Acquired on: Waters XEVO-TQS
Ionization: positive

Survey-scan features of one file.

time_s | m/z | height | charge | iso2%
861 | 542.253 | 8.1e6 | - | -
862 | 81.040 | 1.2e7 | - | -
862 | 80.912 | 1.2e7 | - | -
862 | 622.407 | 1.2e7 | - | -
862 | 622.151 | 1.1e7 | - | -
862 | 705.377 | 1.1e7 | - | -
862 | 80.656 | 1.0e7 | - | -
862 | 81.232 | 9.6e6 | - | -
862 | 96.794 | 9.4e6 | - | -
862 | 83.153 | 9.1e6 | - | -
863 | 622.343 | 9.9e6 | - | -
863 | 622.023 | 9.2e6 | - | -
864 | 395.765 | 1.7e7 | - | -
864 | 81.168 | 1.2e7 | - | -
864 | 622.471 | 1.0e7 | - | -
864 | 81.104 | 1.0e7 | - | -
864 | 151.420 | 9.9e6 | - | -
864 | 622.535 | 9.9e6 | - | -
865 | 395.829 | 1.9e7 | - | -
865 | 180.301 | 1.5e7 | - | -
865 | 396.022 | 1.5e7 | - | -
865 | 179.981 | 1.5e7 | - | -
865 | 396.214 | 1.5e7 | - | -
865 | 396.406 | 1.3e7 | - | -
865 | 118.120 | 1.1e7 | - | -
865 | 82.961 | 9.6e6 | - | -
865 | 55.038 | 9.2e6 | - | -
865 | 435.141 | 7.8e6 | - | -
866 | 395.893 | 1.5e7 | - | -
866 | 396.342 | 1.4e7 | - | -
866 | 80.976 | 1.2e7 | - | -
866 | 80.848 | 1.1e7 | - | -
866 | 225.574 | 1.1e7 | - | -
866 | 83.217 | 1.1e7 | - | -
866 | 54.910 | 9.1e6 | - | -
866 | 136.371 | 9.0e6 | - | -
866 | 82.769 | 8.1e6 | - | -
866 | 195.413 | 7.9e6 | - | -
867 | 225.510 | 1.6e7 | - | -
867 | 396.470 | 1.4e7 | - | -
867 | 224.549 | 1.3e7 | - | -
867 | 129.647 | 1.2e7 | - | -
867 | 130.351 | 1.2e7 | - | -
867 | 83.089 | 1.0e7 | - | -
867 | 80.784 | 1.0e7 | - | -
867 | 120.745 | 9.0e6 | - | -
868 | 396.086 | 1.4e7 | - | -
868 | 54.974 | 9.6e6 | - | -
868 | 396.534 | 9.6e6 | - | -
868 | 54.846 | 8.9e6 | - | -
869 | 394.613 | 1.7e7 | - | -
869 | 395.958 | 1.5e7 | - | -
869 | 396.278 | 1.5e7 | - | -
869 | 396.150 | 1.3e7 | - | -
869 | 393.012 | 1.1e7 | - | -
869 | 435.269 | 9.3e6 | - | -
870 | 100.829 | 1.0e7 | - | -
871 | 82.897 | 8.7e6 | - | -
872 | 83.281 | 9.6e6 | - | -
872 | 176.779 | 8.4e6 | - | -
873 | 118.184 | 9.5e6 | - | -
873 | 219.170 | 8.2e6 | - | -
874 | 278.529 | 9.6e6 | - | -
874 | 277.504 | 9.3e6 | - | -
874 | 109.154 | 8.1e6 | - | -
874 | 55.038 | 7.7e6 | - | -
875 | 118.248 | 9.8e6 | - | -
875 | 117.928 | 8.7e6 | - | -
875 | 629.834 | 8.6e6 | - | -
875 | 435.333 | 8.5e6 | - | -
875 | 117.992 | 8.1e6 | - | -
876 | 146.489 | 9.5e6 | - | -
876 | 778.742 | 8.6e6 | - | -
876 | 83.153 | 8.4e6 | - | -
877 | 121.898 | 1.8e7 | - | -
877 | 107.297 | 1.1e7 | - | -
877 | 150.267 | 9.6e6 | - | -
877 | 114.405 | 8.3e6 | - | -
877 | 117.864 | 8.3e6 | - | -
877 | 149.947 | 8.3e6 | - | -
878 | 100.957 | 1.4e7 | - | -
878 | 121.002 | 9.1e6 | - | -
879 | 587.708 | 1.0e7 | - | -
879 | 147.386 | 9.3e6 | - | -
879 | 194.005 | 8.8e6 | - | -
879 | 120.809 | 8.6e6 | - | -
880 | 129.647 | 1.1e7 | - | -
880 | 179.660 | 9.4e6 | - | -
880 | 256.182 | 8.3e6 | - | -
881 | 213.983 | 9.5e6 | - | -
881 | 778.102 | 9.2e6 | - | -
881 | 276.736 | 8.6e6 | - | -
882 | 149.755 | 9.2e6 | - | -
882 | 239.021 | 8.0e6 | - | -
883 | 206.363 | 1.3e7 | - | -
883 | 82.705 | 9.6e6 | - | -
884 | 150.203 | 1.1e7 | - | -
884 | 206.427 | 9.5e6 | - | -
884 | 587.772 | 9.0e6 | - | -
884 | 604.354 | 8.6e6 | - | -
